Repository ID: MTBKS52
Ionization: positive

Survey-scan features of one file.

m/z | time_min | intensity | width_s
682.283 | 7.87 | 2.6e1 | 5
607.324 | 7.88 | 5.2e1 | 5
283.250 | 7.88 | 4.0e1 | 7
505.295 | 7.88 | 3.0e1 | 7
139.995 | 7.88 | 1.4e1 | 7
636.234 | 7.90 | 2.6e1 | 3
566.326 | 7.90 | 1.6e1 | 4
609.312 | 7.90 | 1.6e1 | 5
565.301 | 7.91 | 2.4e1 | 5
529.296 | 7.91 | 2.1e1 | 3
637.238 | 7.91 | 2.0e1 | 3
548.304 | 7.91 | 1.5e1 | 4
621.233 | 7.91 | 9.1e0 | 3
159.977 | 7.92 | 1.4e1 | 6
643.246 | 7.92 | 9.1e0 | 4
115.972 | 7.94 | 1.5e1 | 6
158.007 | 7.95 | 1.1e1 | 5
241.897 | 7.97 | 1.5e1 | 6
255.234 | 7.97 | 1.3e1 | 4
641.250 | 7.97 | 1.3e1 | 6
169.987 | 7.97 | 1.2e1 | 3
302.268 | 7.98 | 1.9e1 | 7
155.005 | 8.00 | 4.1e1 | 19
142.964 | 8.00 | 1.4e1 | 5
111.987 | 8.01 | 1.9e1 | 6
258.894 | 8.01 | 9.1e0 | 4
111.519 | 8.02 | 9.4e0 | 6
640.253 | 8.03 | 1.3e1 | 7
128.957 | 8.03 | 5.1e1 | 19
145.937 | 8.03 | 1.0e1 | 6
273.233 | 8.04 | 9.9e0 | 5
547.312 | 8.05 | 1.7e1 | 8
111.987 | 8.07 | 2.1e1 | 4
143.968 | 8.07 | 1.8e1 | 8
182.992 | 8.08 | 3.0e1 | 8
171.993 | 8.08 | 1.0e1 | 4
111.524 | 8.08 | 1.5e1 | 3
258.898 | 8.08 | 1.0e1 | 5
139.997 | 8.12 | 2.4e1 | 8
115.970 | 8.12 | 2.0e1 | 7
186.967 | 8.13 | 3.1e1 | 3
100.513 | 8.13 | 2.2e1 | 9
201.018 | 8.13 | 3.4e1 | 5
130.971 | 8.17 | 4.6e1 | 9
115.972 | 8.17 | 1.6e1 | 6
142.966 | 8.18 | 9.2e0 | 5
182.990 | 8.20 | 2.6e1 | 3
149.030 | 8.22 | 1.0e1 | 5
156.982 | 8.23 | 1.0e1 | 5
111.986 | 8.24 | 1.8e1 | 6
130.974 | 8.25 | 4.0e1 | 14
169.987 | 8.25 | 1.3e1 | 8
158.004 | 8.25 | 1.2e1 | 4
228.202 | 8.27 | 2.8e1 | 11
143.970 | 8.27 | 1.3e1 | 3
171.993 | 8.27 | 1.2e1 | 4
182.993 | 8.28 | 3.2e1 | 4
467.301 | 8.28 | 9.1e0 | 3
128.959 | 8.29 | 4.4e1 | 11
113.015 | 8.29 | 9.1e0 | 5
100.510 | 8.34 | 1.6e1 | 4
112.966 | 8.34 | 1.2e1 | 4
201.014 | 8.35 | 2.8e1 | 6
142.964 | 8.35 | 1.0e1 | 10
128.956 | 8.36 | 3.7e1 | 9
182.994 | 8.37 | 3.1e1 | 5
143.967 | 8.37 | 1.5e1 | 4
111.522 | 8.41 | 1.8e1 | 8
186.966 | 8.41 | 3.5e1 | 6
110.023 | 8.41 | 2.9e1 | 48
159.971 | 8.43 | 1.3e1 | 7
184.989 | 8.44 | 1.2e1 | 4
139.998 | 8.46 | 1.6e1 | 4
102.096 | 8.47 | 2.2e1 | 31
113.063 | 8.48 | 1.0e1 | 4
130.970 | 8.49 | 3.7e1 | 5
201.018 | 8.49 | 2.6e1 | 11
185.994 | 8.49 | 1.4e1 | 4
115.967 | 8.52 | 2.2e1 | 5
143.965 | 8.54 | 1.7e1 | 10
111.526 | 8.54 | 1.4e1 | 12
128.960 | 8.55 | 4.4e1 | 7
387.196 | 8.55 | 1.3e1 | 5
112.020 | 8.57 | 4.7e1 | 54
241.893 | 8.58 | 1.4e1 | 8
159.970 | 8.58 | 1.1e1 | 4
130.973 | 8.62 | 3.8e1 | 20
186.967 | 8.62 | 3.0e1 | 9
171.991 | 8.62 | 8.8e0 | 6
112.962 | 8.63 | 1.1e1 | 8
100.512 | 8.64 | 2.2e1 | 18
155.004 | 8.65 | 3.7e1 | 3
169.981 | 8.66 | 1.2e1 | 5
172.001 | 8.68 | 9.0e0 | 4
128.958 | 8.73 | 4.5e1 | 49
111.987 | 8.74 | 1.8e1 | 4
112.522 | 8.74 | 9.1e0 | 10
185.989 | 8.74 | 1.6e1 | 5
114.975 | 8.76 | 1.2e1 | 5
110.022 | 8.77 | 2.8e1 | 37
